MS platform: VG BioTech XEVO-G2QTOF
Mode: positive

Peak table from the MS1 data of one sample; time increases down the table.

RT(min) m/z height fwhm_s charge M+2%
8.86 158.004 3.2e2 4 - -
8.86 199.989 3.0e2 2 - -
8.86 201.002 3.5e2 1 - -
8.86 186.982 3.4e2 2 - -
8.87 112.518 3.4e2 3 - -
8.87 181.122 5.4e2 1 - -
8.87 110.521 3.4e2 5 - -
8.87 182.984 5.5e2 2 - -
8.88 113.964 3.1e2 1 - -
8.89 182.989 4.2e2 2 - -
8.89 213.149 6.7e2 2 1 -
8.90 213.149 5.9e2 2 - -
8.90 143.960 3.3e2 1 - -
8.91 158.003 3.2e2 3 - -
8.91 154.991 4.9e2 1 - -
8.91 199.989 3.1e2 2 - -
8.93 128.953 3.0e2 5 - -
8.93 113.964 3.8e2 5 - -
8.94 113.018 3.5e2 1 - -
8.95 156.991 3.0e2 1 - -
8.95 241.887 2.8e2 3 - -
8.95 186.983 3.4e2 3 - -
8.96 171.148 3.9e2 0 - -
8.96 158.004 3.6e2 1 - -
8.96 199.989 2.7e2 2 - -
8.97 154.990 4.9e2 2 - -
8.97 368.301 4.7e2 2 - -
8.98 113.019 3.7e2 2 - -
8.98 182.962 2.7e2 0 - -
8.98 359.239 2.7e2 1 - -
8.99 141.961 4.2e2 1 - -
8.99 359.245 2.8e2 1 - -
8.99 143.961 2.7e2 1 - -
8.99 113.019 3.5e2 1 - -
9.00 182.986 6.3e2 7 - -
9.00 137.991 2.9e2 1 - -
9.01 368.304 6.2e2 1 - -
9.01 186.984 4.0e2 1 - -
9.01 128.951 2.8e2 1 - -
9.02 368.301 4.6e2 1 - -
9.02 158.002 3.4e2 1 - -
9.03 141.959 5.4e2 2 - -
9.03 111.524 3.8e2 1 - -
9.03 186.982 2.9e2 1 - -
9.03 140.998 2.7e2 1 - -
9.04 112.518 4.0e2 1 - -
9.04 128.951 3.2e2 1 - -
9.05 368.297 2.8e2 1 - -
9.05 171.149 2.7e2 3 - -
9.05 154.991 4.1e2 2 - -
9.05 141.961 3.9e2 1 - -
9.07 113.964 4.0e2 1 - -
9.07 110.521 4.3e2 1 - -
9.07 112.517 3.2e2 1 - -
9.08 158.004 2.8e2 2 - -
9.09 182.964 2.8e2 1 - -
9.10 182.983 5.8e2 1 - -
9.10 354.289 2.8e2 1 - -
9.10 110.523 2.8e2 1 - -
9.10 112.519 4.3e2 1 - -
9.11 186.985 3.6e2 1 - -
9.12 112.520 4.8e2 1 - -
9.12 139.988 5.7e2 2 - -
9.13 143.959 2.8e2 1 - -
9.13 131.532 2.7e2 0 - -
9.15 182.986 6.1e2 15 - -
9.15 140.996 2.7e2 2 - -
9.15 158.006 2.7e2 1 - -
9.15 171.149 2.7e2 1 - -
9.15 110.523 3.9e2 1 - -
9.16 139.988 6.5e2 5 - -
9.16 113.963 3.5e2 1 - -
9.16 112.522 2.7e2 1 - -
9.17 141.959 4.5e2 2 - -
9.19 140.998 2.8e2 2 - -
9.19 137.987 3.3e2 2 - -
9.19 113.964 3.1e2 3 - -
9.22 100.512 2.9e2 0 - -
9.22 241.884 3.0e2 1 - -
9.23 143.960 3.3e2 1 - -
9.23 111.518 3.5e2 1 - -
9.23 113.962 3.2e2 1 - -
9.24 113.016 4.9e2 2 - -
9.24 110.521 4.4e2 1 - -
9.24 154.992 3.3e2 3 - -
9.24 140.995 3.0e2 2 - -
9.25 139.991 2.7e2 1 - -
9.25 112.518 4.5e2 1 - -
9.27 186.981 4.9e2 1 1 8
9.27 158.003 2.8e2 2 - -
9.29 186.984 3.3e2 1 - -
9.30 112.519 4.2e2 1 - -
9.31 171.147 3.2e2 1 - -
9.31 186.981 3.6e2 3 - -
9.31 154.995 3.0e2 1 - -
9.31 110.521 4.2e2 1 - -
9.32 141.959 4.9e2 4 - -
9.32 113.016 5.7e2 1 - -
9.33 130.966 3.4e2 1 - -
9.34 143.961 3.0e2 1 - -
9.34 128.951 2.9e2 3 - -
9.34 154.989 3.6e2 1 - -
9.36 141.983 3.3e2 2 - -
9.36 110.520 3.2e2 3 - -
9.36 186.985 3.3e2 1 - -
9.36 140.997 2.7e2 2 - -
9.36 130.050 3.0e2 1 - -
9.37 130.965 3.5e2 1 - -
9.37 130.969 2.9e2 1 - -
9.39 141.983 3.5e2 1 - -
9.39 223.989 2.8e2 1 - -
9.39 131.532 2.7e2 1 - -
9.40 130.967 4.2e2 1 - -
9.40 113.018 3.6e2 1 - -
9.41 201.208 3.4e2 1 - -
9.41 110.519 2.9e2 1 - -
9.41 112.519 5.1e2 3 - -
9.42 141.961 3.1e2 1 - -
9.42 141.985 3.7e2 2 - -
9.42 113.016 4.0e2 1 - -
9.43 186.982 4.8e2 4 - -
9.43 100.511 2.8e2 1 - -
9.43 112.516 3.8e2 1 - -
9.43 201.205 3.8e2 3 - -
9.44 128.951 2.7e2 1 - -
9.44 182.962 3.6e2 1 - -
9.44 130.968 3.1e2 1 - -
9.45 171.149 2.7e2 2 - -
9.46 143.960 3.1e2 3 - -
9.47 140.995 2.9e2 1 - -
9.48 223.987 2.8e2 1 - -
9.48 139.989 5.9e2 1 - -
9.48 182.982 3.3e2 2 - -
9.48 154.990 3.6e2 1 - -
9.49 141.959 4.1e2 4 - -
9.50 113.016 4.2e2 2 - -
9.50 139.986 3.1e2 1 - -
9.50 186.957 5.4e2 3 - -
9.50 130.965 2.8e2 1 - -
9.51 139.984 3.9e2 0 - -
9.51 130.967 2.8e2 1 - -
9.52 110.521 3.3e2 4 - -
9.53 182.986 5.5e2 8 - -
9.53 156.991 2.9e2 1 - -
9.54 158.001 3.5e2 1 - -
9.54 141.955 3.0e2 1 - -
9.55 141.960 2.8e2 1 - -
9.56 186.957 6.6e2 4 - -
9.56 428.370 2.8e2 1 - -
9.57 186.983 4.6e2 3 - -
9.57 171.149 3.4e2 1 - -
9.58 113.016 5.4e2 3 - -
9.59 110.523 3.2e2 2 - -
9.62 195.995 3.0e2 1 - -
9.63 141.959 4.6e2 1 - -
9.64 186.981 4.4e2 2 - -
9.64 113.017 3.7e2 1 - -
9.64 182.964 3.0e2 2 - -
9.67 110.521 3.1e2 1 - -
9.67 130.965 2.7e2 2 - -
9.67 182.984 5.8e2 2 - -
9.67 182.963 3.7e2 1 - -
9.68 111.519 4.1e2 0 - -
9.69 186.981 5.8e2 1 - -
9.69 110.523 3.2e2 2 - -
9.69 131.537 2.8e2 1 - -
9.70 182.983 4.4e2 1 - -
9.70 141.983 3.4e2 1 - -
9.71 140.995 3.0e2 2 - -
9.71 223.989 4.0e2 1 - -
9.71 186.954 5.3e2 1 - -
9.71 110.519 2.8e2 1 - -
9.71 182.987 4.9e2 5 - -
9.71 112.519 4.2e2 4 - -
9.71 171.150 2.9e2 1 - -
9.71 201.977 2.9e2 1 - -
9.72 113.017 4.3e2 3 - -
9.72 158.003 3.1e2 1 - -
9.74 171.151 2.7e2 1 - -
9.74 186.978 3.8e2 1 - -
9.75 182.963 3.2e2 3 - -
9.75 141.959 4.0e2 3 - -
9.76 186.984 4.5e2 1 - -
9.76 182.983 4.1e2 1 - -
9.76 186.980 3.4e2 1 - -
9.76 131.533 2.7e2 1 - -
9.76 143.956 2.8e2 1 - -
9.77 171.148 2.8e2 1 - -
9.77 141.984 3.0e2 4 - -
9.77 154.992 3.4e2 1 - -
9.77 110.519 3.2e2 1 - -
9.78 143.959 2.8e2 1 - -
9.78 219.178 3.4e2 3 - -
9.78 182.983 3.0e2 1 - -
9.79 186.978 4.7e2 1 - -
9.79 219.174 4.0e2 1 - -
9.80 141.955 2.7e2 1 - -
9.80 140.995 2.9e2 2 - -
9.80 235.169 4.3e2 2 - -
9.80 236.171 2.8e2 1 - -
9.80 182.962 3.0e2 2 - -
9.80 195.992 2.8e2 1 - -
9.81 163.113 4.4e2 1 - -
9.82 128.950 3.0e2 1 - -
9.83 235.171 3.9e2 1 - -
9.83 158.005 2.8e2 1 - -
9.83 171.149 3.1e2 0 - -
9.83 182.987 4.0e2 1 - -
9.83 140.995 3.6e2 4 - -
9.84 141.959 3.5e2 1 - -
9.86 182.961 3.2e2 4 - -
9.86 204.141 4.0e2 1 - -
9.87 186.982 4.5e2 4 - -
9.87 113.017 6.0e2 1 - -
9.88 110.522 3.4e2 1 - -
9.88 131.534 2.7e2 3 - -
9.88 143.957 2.7e2 1 - -
9.89 182.985 4.5e2 3 - -
9.89 100.511 3.4e2 1 - -
9.89 141.959 4.4e2 3 - -
9.89 182.964 3.3e2 2 - -
9.89 141.982 3.2e2 1 - -
9.90 186.961 2.8e2 1 - -
9.90 112.518 5.1e2 2 - -
9.90 223.991 4.4e2 2 1 -
9.91 140.993 3.2e2 1 - -
9.92 141.983 2.9e2 1 - -
9.92 186.983 5.5e2 3 - -
9.92 154.965 2.8e2 1 - -
9.93 110.521 3.8e2 1 - -
9.93 130.052 3.0e2 1 - -
9.93 130.007 2.8e2 1 - -
9.94 182.961 4.6e2 3 - -
9.94 171.150 3.2e2 3 - -
9.94 154.991 2.9e2 3 - -
9.95 195.993 3.0e2 1 - -
9.95 182.985 4.4e2 3 - -
9.96 141.957 4.9e2 3 - -
9.96 195.994 2.8e2 2 - -
9.97 140.996 3.7e2 5 - -
9.98 223.990 5.0e2 3 - -
9.99 131.534 3.7e2 1 - -
10.00 141.960 3.5e2 4 - -
10.01 223.987 4.8e2 3 - -
10.01 186.956 4.8e2 1 - -
10.02 186.958 3.1e2 1 - -
10.03 141.982 3.0e2 1 - -
10.03 143.959 3.4e2 3 - -
10.03 223.991 5.8e2 2 - -
10.03 154.967 3.1e2 1 - -
10.04 182.963 4.5e2 3 - -
10.05 186.982 6.2e2 4 - -
10.05 171.151 4.0e2 1 - -
10.05 112.521 3.2e2 1 - -
10.06 140.995 3.1e2 2 - -
10.07 141.958 3.2e2 1 - -
10.07 182.982 3.6e2 2 - -
10.07 186.957 6.0e2 5 - -
10.07 110.520 3.0e2 1 - -
10.08 141.960 3.4e2 1 - -
10.08 140.993 2.7e2 1 - -
10.09 141.984 4.4e2 1 - -
10.09 154.968 3.6e2 2 - -
10.09 195.994 4.4e2 4 - -
10.09 154.990 2.9e2 3 - -
10.10 182.962 4.6e2 4 - -
10.11 186.982 5.6e2 5 - -
10.12 141.981 2.7e2 1 - -
10.13 131.533 2.7e2 1 - -
10.13 335.278 4.0e2 2 - -
10.14 141.958 3.9e2 2 - -
10.14 156.989 2.8e2 2 - -
10.15 186.959 3.9e2 1 - -
10.16 131.533 3.4e2 1 - -
10.16 496.339 3.7e2 3 - -
10.16 110.521 3.1e2 1 - -
10.17 143.958 4.1e2 1 - -
10.17 277.182 2.7e2 1 - -
10.18 186.958 3.9e2 2 - -
10.18 141.957 3.5e2 1 - -
10.19 171.153 3.2e2 1 - -
10.19 110.522 3.5e2 2 - -
10.19 141.984 3.6e2 1 - -
10.19 140.997 2.8e2 3 - -
10.19 182.981 2.7e2 1 - -
10.20 182.985 5.7e2 5 - -
10.20 140.994 3.1e2 2 - -
10.21 158.001 2.9e2 2 - -
10.23 101.060 3.4e2 1 - -
10.24 111.044 5.0e2 3 - -
10.24 113.017 6.6e2 5 - -
10.24 297.146 6.0e2 2 1 -
10.24 140.997 2.9e2 1 - -
10.24 657.222 4.5e2 1 - -
10.25 265.200 3.7e2 1 - -
10.25 673.212 3.1e2 1 - -
10.25 675.224 2.9e2 2 - -
10.25 141.981 2.8e2 0 - -
10.25 657.219 4.1e2 1 - -
10.25 131.533 3.8e2 1 - -
10.25 281.168 3.7e2 1 - -
10.26 112.518 5.1e2 3 - -
10.27 140.994 3.9e2 1 - -
10.27 126.972 3.3e2 2 - -
10.28 186.956 4.4e2 3 - -
10.31 130.051 2.7e2 1 - -
10.31 154.968 4.9e2 1 - -
10.31 140.996 4.0e2 4 - -
10.31 137.963 2.7e2 1 - -
10.32 205.195 3.5e2 1 - -
10.32 113.961 2.8e2 1 - -
10.32 154.990 3.3e2 2 - -
10.32 100.510 3.0e2 1 - -
10.33 186.984 6.2e2 1 - -
10.33 182.985 4.7e2 3 - -
10.33 156.990 3.3e2 1 - -
10.34 112.519 6.5e2 2 - -
10.34 141.958 2.9e2 1 - -
10.35 114.016 3.3e2 4 - -
10.35 126.972 3.0e2 1 - -
10.35 154.988 2.8e2 1 - -
10.36 141.960 3.7e2 2 - -
10.36 131.535 2.7e2 1 - -
10.37 141.984 3.6e2 2 - -
10.37 186.959 3.4e2 1 - -
10.37 126.973 3.1e2 2 - -
10.37 186.981 6.7e2 10 - -
10.37 113.016 5.4e2 3 - -
10.38 186.954 3.4e2 2 - -
10.38 317.115 4.7e2 2 - -
10.38 131.531 3.6e2 1 - -
10.39 112.518 6.0e2 1 - -
10.40 141.985 3.6e2 1 - -
10.40 154.966 3.5e2 1 - -
10.40 141.957 2.7e2 1 - -
10.40 186.956 3.6e2 1 - -
10.41 317.123 3.4e2 1 - -
10.41 186.954 3.7e2 1 - -
10.41 149.988 4.3e2 2 - -
10.41 279.164 5.9e2 1 - -
10.41 110.521 3.4e2 1 - -
10.42 285.167 3.5e2 2 - -
10.42 100.511 2.8e2 1 - -
10.42 131.535 2.7e2 1 - -
10.43 285.171 3.6e2 2 - -
10.43 195.993 6.1e2 2 - -
10.43 301.140 5.4e2 1 - -
10.43 150.027 4.7e2 3 - -
10.43 276.053 4.7e2 2 - -
10.43 126.973 3.2e2 2 - -
10.44 100.508 2.7e2 2 - -
10.44 141.981 3.7e2 1 - -
10.44 154.970 2.9e2 1 - -
10.44 205.086 3.1e2 1 - -
10.45 186.958 3.5e2 3 - -
10.45 141.986 3.3e2 1 - -
10.46 171.151 4.3e2 2 - -
10.46 141.958 3.4e2 3 - -
10.46 131.534 4.7e2 1 - -
10.46 182.985 4.6e2 6 - -
10.47 186.986 5.1e2 1 - -
10.47 141.984 3.2e2 1 - -
10.48 154.966 4.9e2 0 - -
10.49 149.988 4.1e2 2 - -
10.49 224.990 3.3e2 2 - -
10.49 153.960 3.0e2 1 - -
10.49 141.983 3.1e2 1 - -
10.49 126.972 3.8e2 3 1 -
10.49 178.990 2.7e2 1 - -
10.49 167.999 2.8e2 1 - -
10.50 137.963 3.0e2 1 - -
10.50 186.982 6.5e2 3 - -
10.51 113.017 6.7e2 2 - -
10.51 141.959 4.7e2 2 - -
10.51 171.151 3.6e2 1 - -
10.51 110.522 3.0e2 1 - -
10.51 186.955 2.9e2 3 - -
10.52 158.002 2.9e2 1 - -
10.52 156.990 2.8e2 2 - -
10.52 154.967 4.5e2 3 - -
10.53 109.521 2.7e2 1 - -
10.53 149.991 3.3e2 1 - -
10.53 149.022 4.6e2 2 - -
10.53 141.981 3.7e2 1 - -
10.54 131.534 4.9e2 1 - -
10.55 158.959 3.6e2 1 - -
10.55 224.992 3.5e2 1 - -
10.56 149.025 4.4e2 3 - -
10.56 178.990 3.1e2 1 - -
10.56 143.960 3.0e2 2 - -
10.56 110.520 2.9e2 2 - -
10.56 279.098 3.0e2 1 - -
10.56 158.962 4.0e2 2 - -
10.57 149.988 4.2e2 2 - -
10.57 149.022 5.9e2 1 - -
10.58 186.978 5.2e2 1 - -
10.58 154.989 3.3e2 1 - -
10.58 224.989 3.5e2 2 - -
10.58 149.991 3.2e2 2 - -
10.59 140.998 3.0e2 1 - -
